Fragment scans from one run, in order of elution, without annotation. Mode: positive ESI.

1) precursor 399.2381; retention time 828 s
++++, over 50%: 371.1951 156.0310
+++, 20 to 50%: 157.0011 240.1130
++, 5 to 20%: 239.1821 129.1031 382.1370 116.9850 381.1901 128.0010 309.2200 355.1180 371.9581 287.0390
+, up to 5%: 129.8950 285.9781 158.1280 242.0320 358.1270 340.1290 254.2400 352.0790 241.0100 169.9520 355.9000 271.0120 301.8890 268.0120 242.8550 353.9120 267.0650 372.7210

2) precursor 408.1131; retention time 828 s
++++, over 50%: 261.0521 279.1071
+++, 20 to 50%: 390.1731 262.0531 362.0941
++, 5 to 20%: 233.1181 280.1201 364.1501 363.2501 251.0570
+, up to 5%: 390.9881 234.1990 251.8121 278.1880 380.9250 392.1930 269.1511 365.0921 222.9410 307.7330

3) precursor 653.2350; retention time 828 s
++++, over 50%: 635.1691 634.2120 636.1871
+++, 20 to 50%: 624.2410 625.2770 606.2861 608.3041 626.2441
++, 5 to 20%: 604.1301 540.1821 553.3580 521.2031 607.2631 618.2831 554.2220 617.2421 609.1420 578.1910 539.0950 467.1640 587.2341 523.2501 591.1700 488.1250 490.1860 459.2621 538.1761 522.3260 541.5060 563.2120 616.1360 536.2581 506.1181 509.2340 552.2350 605.1210

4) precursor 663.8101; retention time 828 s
++++, over 50%: 655.3661
++, 5 to 20%: 611.2230 633.2861
+, up to 5%: 404.2161 645.2891 271.9670 605.7170 641.8330 415.2640 316.2600 558.2400 463.1721 426.2580 492.1930 324.6650 580.3230 327.1291 654.2200 598.2660 437.2670 611.9840 589.2760 621.1920 455.1780 489.5450 567.4110 364.2941 329.0830 359.0150 447.3990 635.1900 470.0901 619.8610 607.2790 591.4710 624.4800

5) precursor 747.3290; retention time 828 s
++++, over 50%: 719.3691 729.2350
+++, 20 to 50%: 728.2850 730.2781 720.2881 634.3071 632.3051
++, 5 to 20%: 616.2090 711.2671 532.2471 701.2260 710.1421 633.3890 649.3011 718.2020 617.2210 702.2321 619.2690 691.3730 712.4120 715.6171 703.5140 657.2441 615.3840 700.2861 445.2901 449.1771 519.3760 577.2170 618.2160 635.3041 436.3000 644.1890 352.1930 504.0681 673.3600

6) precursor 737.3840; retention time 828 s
++++, over 50%: 550.3301 467.2341
+++, 20 to 50%: 663.3720 437.2021 468.2421 482.2251
++, 5 to 20%: 664.4200 652.3190 720.3701 522.2730 719.3900 385.1871 634.5690 564.2510 622.2650 624.3160 537.4440 454.1740 369.1500 635.3570 551.2690 353.1490 507.3081 352.1660 549.3521 508.2220 480.2231 438.0941 524.1020
+, up to 5%: 465.1470 386.1400 266.1060 623.3070 339.1111 455.2690 554.2390

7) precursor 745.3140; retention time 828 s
++++, over 50%: 727.2560 728.2200
+++, 20 to 50%: 717.2820 709.3000 718.3951 599.1661 710.1600 699.2450
++, 5 to 20%: 631.1221 679.2991 630.3411 656.0891 680.2010 715.1930 628.1111 468.1960 602.3201 700.2460 576.2661 577.2530 672.5170 619.2830 531.3010 722.1950 539.4370 708.2950 493.2020 381.0620 729.2941 721.4270 614.1741 636.2610 620.1060 735.7320 286.1031 615.2380

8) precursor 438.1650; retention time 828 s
++++, over 50%: 309.0830
+++, 20 to 50%: 420.1581 291.1151 310.0580
++, 5 to 20%: 408.1421 326.1611 410.1871 409.1821 419.2151 421.1151 327.1330 292.0941
+, up to 5%: 392.2691 393.0961 411.1520 391.2631 281.1170 422.2161 308.3801 325.1841 395.1431 328.0500 377.2801 311.0540

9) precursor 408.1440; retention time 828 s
++++, over 50%: 261.1031
+++, 20 to 50%: 279.0231 390.1471 262.0721
++, 5 to 20%: 233.0300 362.1450 280.0731 391.1610 363.0290 251.0900
+, up to 5%: 234.1251 293.1950 276.9701 361.0991 277.9610 235.0231 389.0710 324.0610 380.2780 308.9790 291.2381 265.0571 340.0680 379.0940 327.1561 365.1601 392.0710 377.3270 339.3670 364.1810 310.1461 239.0580 366.9720

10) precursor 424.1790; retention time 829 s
++++, over 50%: 376.1371
+++, 20 to 50%: 377.1111
++, 5 to 20%: 406.1180 407.0941
+, up to 5%: 408.1071 378.1381 298.0491 279.0170 396.0500 375.4091 311.1020

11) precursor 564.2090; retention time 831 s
++++, over 50%: 536.1470 518.1910 302.0540 546.1520
+++, 20 to 50%: 399.1350 519.1661 245.1351 320.0551 547.1160 284.0980 417.1440
++, 5 to 20%: 274.1421 537.1680 545.1841 400.0911 535.2101 303.0310 235.0890
+, up to 5%: 371.1031 517.3411 256.1211 285.0211 520.0400 203.1031 301.2440 418.0980 451.1660 420.1780 362.2271 321.0221 432.1201 500.1971 501.1451 452.1790 246.1691 229.0751

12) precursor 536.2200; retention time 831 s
++++, over 50%: 519.2161 417.0790 518.2220
+++, 20 to 50%: 520.2040 371.1051 418.0221
++, 5 to 20%: 235.1241 389.1421 448.1871 447.1701
+, up to 5%: 490.2050 422.1450 491.1380 372.2211 473.1411 517.1210 245.0010 345.1351 390.2111 492.1651 423.1581 466.1081 416.3931 391.1261 292.1541 236.1701 438.1891 421.2550 450.2420 302.1441 474.0880 302.9910 489.4601 463.3081 407.8130 374.2511

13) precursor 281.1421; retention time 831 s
++++, over 50%: 235.1111
+++, 20 to 50%: 263.0811 166.1151
++, 5 to 20%: 236.0171 120.0841
+, up to 5%: 264.2391 245.0751 167.0661 236.7461 121.0960

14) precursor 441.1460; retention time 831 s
++++, over 50%: 423.1241
+++, 20 to 50%: 413.1140 424.0831
++, 5 to 20%: 414.1500 395.1311
+, up to 5%: 412.2791 396.1190 375.0961 422.4321 424.9311

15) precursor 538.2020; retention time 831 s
++++, over 50%: 423.1100
+++, 20 to 50%: 490.1631 520.1700
++, 5 to 20%: 424.0721 521.1711 375.1371 491.1941 519.1940
+, up to 5%: 473.1351 395.2551 493.1611 509.1651 492.1870 376.1170 510.2180 396.2241 511.2901 494.2280 522.0750 373.2881 424.9711 474.3051 501.2151 394.2041 489.4061 378.2300 381.1880 406.2421 405.1781 393.1891 508.1571

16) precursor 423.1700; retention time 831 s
++++, over 50%: 309.0851 395.1260
+++, 20 to 50%: 396.0901 310.0670 375.0861
++, 5 to 20%: 405.1311 327.0571 376.1351 406.1270 281.1750
+, up to 5%: 394.2941 328.0361 261.1131 290.9730 311.1671 397.1731 299.0820 379.1500 326.0811 368.1511 377.1220 281.9890 380.0070 387.0211 367.2650 336.2231

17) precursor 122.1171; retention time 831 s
++++, over 50%: 94.0151 93.0181
+++, 20 to 50%: 105.0500
++, 5 to 20%: 80.0250 80.9560 104.1190 106.0860 95.0551
+, up to 5%: 91.9990 117.0890

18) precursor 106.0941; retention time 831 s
++++, over 50%: 79.0351
+++, 20 to 50%: 90.9721

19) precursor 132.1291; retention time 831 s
++++, over 50%: 115.0481 114.0031 117.0480
+++, 20 to 50%: 105.1160
++, 5 to 20%: 104.0500 86.9130 91.0260 84.0251 70.0760 122.1280 127.0420 102.1110

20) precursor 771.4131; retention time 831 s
++++, over 50%: 753.3810
+++, 20 to 50%: 754.3670 743.3630 744.4080
++, 5 to 20%: 658.2790 601.3250 640.2020
+, up to 5%: 659.2311 669.2850 602.2841 726.3150 641.2640 431.2440 556.2870 573.2980 454.3071 727.3351 755.2781 443.2261 488.1860 318.1180 460.1650 557.3000 529.1591 444.2180 584.4100 696.4280 745.5161

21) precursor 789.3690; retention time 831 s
++++, over 50%: 601.3011
+++, 20 to 50%: 602.2850 573.2791
++, 5 to 20%: 488.2260 574.4191
+, up to 5%: 583.3000 431.2001 318.1981 403.2791 714.3801 489.2101 584.2841 470.3811 575.4421 472.2031 404.2381 771.4341

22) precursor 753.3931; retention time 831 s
++++, over 50%: 725.3521 640.3041 735.3651 736.3550 641.2631 595.2811
+++, 20 to 50%: 476.2390 726.4171 600.2870 596.4971 510.2870 453.2070
++, 5 to 20%: 623.2250 606.2781 612.2051 318.0790 477.2360 611.3600 549.1281 548.2680 583.3070 724.4211 378.0670 464.3321 622.1960 718.2860 601.2631 430.0140 432.1930 610.5920 538.3020 708.2480 491.3040 403.1461 448.0911 449.1011

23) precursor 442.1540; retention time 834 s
++++, over 50%: 394.0741 424.1100 309.1340
+++, 20 to 50%: 327.1041 425.1341 395.0640
++, 5 to 20%: 310.0880 328.1151 261.0751 396.0881 281.1111
+, up to 5%: 291.0800 423.3271 279.1190 406.1171 398.0751 414.1891 282.1060 397.1501 352.0961 262.1400 235.0591 299.1571 376.0400 399.1591 413.2381 311.1111 233.0631 326.2751 348.1181 378.1700 407.0740

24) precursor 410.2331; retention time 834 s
++++, over 50%: 279.1201 297.1281
+++, 20 to 50%: 251.1560 392.1840
++, 5 to 20%: 393.1360 298.2130 262.1221 252.8261 309.0570 280.2170 380.0660 383.0840
+, up to 5%: 382.2780 255.9890 261.0570 291.0050 248.9671 365.9480 265.9980 280.8810 314.9910 363.0480 341.9990 164.1890 289.0050 210.1560

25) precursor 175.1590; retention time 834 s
++++, over 50%: 133.1501 119.1131
+++, 20 to 50%: 147.1351 105.1261 81.0771 95.1301
++, 5 to 20%: 107.1001 93.0961
+, up to 5%: 91.0881 109.1111 121.1101 69.0701 120.0711 134.1310 146.1801 148.0840 131.1681

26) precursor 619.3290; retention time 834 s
++++, over 50%: 431.1860 403.2301 318.1190 488.2570
+++, 20 to 50%: 460.2451 601.2490 319.1400
++, 5 to 20%: 573.2841 432.2831 449.2930 489.2080 404.1920 574.2831 461.0280 506.2970 470.2401 233.0901
+, up to 5%: 261.1410 602.2831 347.0980 375.0431 590.1871 290.1991 430.4890 302.2401 413.1031 471.1970 443.1390 571.9980 583.1210 450.3140 482.1970 519.1740 273.0590 300.1481 262.1150

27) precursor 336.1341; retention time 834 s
++++, over 50%: 171.0841
+++, 20 to 50%: 142.9901 223.1311
++, 5 to 20%: 189.1161 318.1200 166.0641 119.9960
+, up to 5%: 290.2101 172.1260

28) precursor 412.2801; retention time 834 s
++++, over 50%: 384.2791
+++, 20 to 50%: 299.1511
++, 5 to 20%: 385.2791 394.2691 367.2191
+, up to 5%: 300.0670 271.1130 341.1490 310.2681 368.2500 369.0701 366.1131 383.0491 395.1611

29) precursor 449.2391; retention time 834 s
++++, over 50%: 318.1851 279.1911
++, 5 to 20%: 319.0901 431.2560 273.1611 171.0501 280.1620 336.2131
+, up to 5%: 403.2811 432.2110 205.0760 274.1470 171.9270 346.1260 316.8401 337.0650 143.1021 177.1460

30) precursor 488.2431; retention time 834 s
++++, over 50%: 460.2191
++, 5 to 20%: 470.1851 375.2391 461.2710 341.1001 188.1131
+, up to 5%: 471.1571 318.2471 347.1360 443.2161 459.2661 376.0960 273.1110 386.2031 399.0491 469.2061 189.1221 342.2010 284.1480

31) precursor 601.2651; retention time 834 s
++++, over 50%: 573.3011 583.2111 582.2921 584.1920
+++, 20 to 50%: 488.2140 556.2081 574.2541 431.3221
++, 5 to 20%: 572.2711 565.1931 558.2061 554.2310 557.1890 469.1551 470.1971 436.2831 564.3561 460.1540 555.1340 457.2341 566.2290 489.1981 499.3210 454.2040 471.1861 439.1911 538.3201 541.2621 585.2831 387.1941 528.3541 501.0540 403.2080 552.0730 437.2851 516.1410

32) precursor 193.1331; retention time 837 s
++++, over 50%: 175.1351
+++, 20 to 50%: 105.0911 107.0871
++, 5 to 20%: 133.1491 119.1220 87.0620 135.1451
+, up to 5%: 95.0300 71.0031 121.0351 137.0830 69.0251

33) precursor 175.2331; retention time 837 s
++++, over 50%: 133.0761 119.1231 105.0751
+++, 20 to 50%: 81.0581 95.0051
++, 5 to 20%: 134.1121 120.1410 107.0830
+, up to 5%: 106.0711 160.0681 146.1090 107.9491 121.1130

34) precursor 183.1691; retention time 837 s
++++, over 50%: 155.1281 138.1701
++, 5 to 20%: 127.1170 156.1450
+, up to 5%: 126.1540 86.0750 164.1091 69.9671 153.9160 168.0921 110.0130 167.1030

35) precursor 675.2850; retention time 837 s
++++, over 50%: 657.2250 658.2070
+++, 20 to 50%: 656.2120 648.2300 647.2040 631.1330 630.2051 639.2250
++, 5 to 20%: 560.1560 629.1980 632.2850 638.0701 561.1000 489.1950 528.1931 611.2270 640.2541 511.0981 615.2950 532.1970 417.0871 591.6030 588.1170 495.2040 609.4111 238.2430 463.2471 562.1570 384.1951 547.1010 604.1080 649.6321 516.1030 665.8561 645.5220 496.1980

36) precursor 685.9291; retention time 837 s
++++, over 50%: 677.3030
+++, 20 to 50%: 678.0601
++, 5 to 20%: 338.2291 671.6490 633.4310 668.2001 469.8070 669.0810 627.6140 575.6871 606.1120 536.2970 492.1850 359.9970 635.3350
+, up to 5%: 430.2260 482.1190 373.9090 663.7970 584.1790 238.9200 478.7721 613.3360 670.7460 415.2840 667.1410 585.7310 218.8740 443.6770 654.6720 371.1460 591.2090 475.8140 624.4150 641.6800 265.1090

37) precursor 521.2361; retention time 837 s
++++, over 50%: 493.2861 503.1960
+++, 20 to 50%: 475.1820 379.2130
++, 5 to 20%: 476.2090 504.1761 494.2811 408.1571 422.1900 502.2700 325.1891 419.1611 434.1721 448.1931 492.3831 380.1551 474.2451 348.2451 423.1161 505.1230 447.1631
+, up to 5%: 478.1020 420.1411 485.2830 477.3470 407.2231 406.2400 361.0930 486.3411 390.0851 424.1370 473.1280 168.8811 251.0331 395.1171 374.1860

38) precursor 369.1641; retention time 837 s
++++, over 50%: 197.1411 169.1591
+++, 20 to 50%: 254.1840 340.2090 272.1560
++, 5 to 20%: 341.1601 297.1701 351.1760 323.0341 198.2321 185.0870 255.0931 273.1291
+, up to 5%: 184.1050 294.0901 269.9221 299.0500 323.8730 170.0431 360.2590 200.0040 243.2790 283.9350 352.1750 177.0230 339.1100 312.1290 257.1870 338.1300 275.8600 274.0650 243.9900 350.0920 364.1090 286.2511 354.0690

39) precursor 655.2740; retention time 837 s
++++, over 50%: 636.2131 611.3470
+++, 20 to 50%: 637.2560 633.3600 507.2090 626.3470 415.2071 618.2220 551.2590 524.2560 371.2670 624.2521 426.2910 459.2621 375.1501 283.2261 327.2360 645.5301 619.1880 580.2581
++, 5 to 20%: 463.1551 609.2111 540.9700 503.2931 638.2241 243.1800 589.2920 569.3281 239.1691 607.1940 631.3320 610.2841 331.0780 627.2521 565.4120 612.2101

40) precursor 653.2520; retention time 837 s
++++, over 50%: 635.1551 634.2701 608.2651
+++, 20 to 50%: 636.2141 625.2531 607.1880 564.4041 616.2230 624.3190 618.2460
++, 5 to 20%: 609.3110 524.1990 617.1730 588.2661 472.1681 586.1721 393.1890 521.1671 591.3181 453.1601 540.2540 563.0021 610.2140 538.1271 593.2510 592.3690 595.0790 454.2310 605.1480 415.1511 487.1650 343.3480 408.1200 477.1641 536.0810 350.0410

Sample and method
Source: Trichophyton erinacei
Instrument: Orbitrap Fusion
Strain: IMI 101051
Material: culture broth extract
Extract: HP-20 resin, acetone eluate
Medium: Sabouraud dextrose broth
Study: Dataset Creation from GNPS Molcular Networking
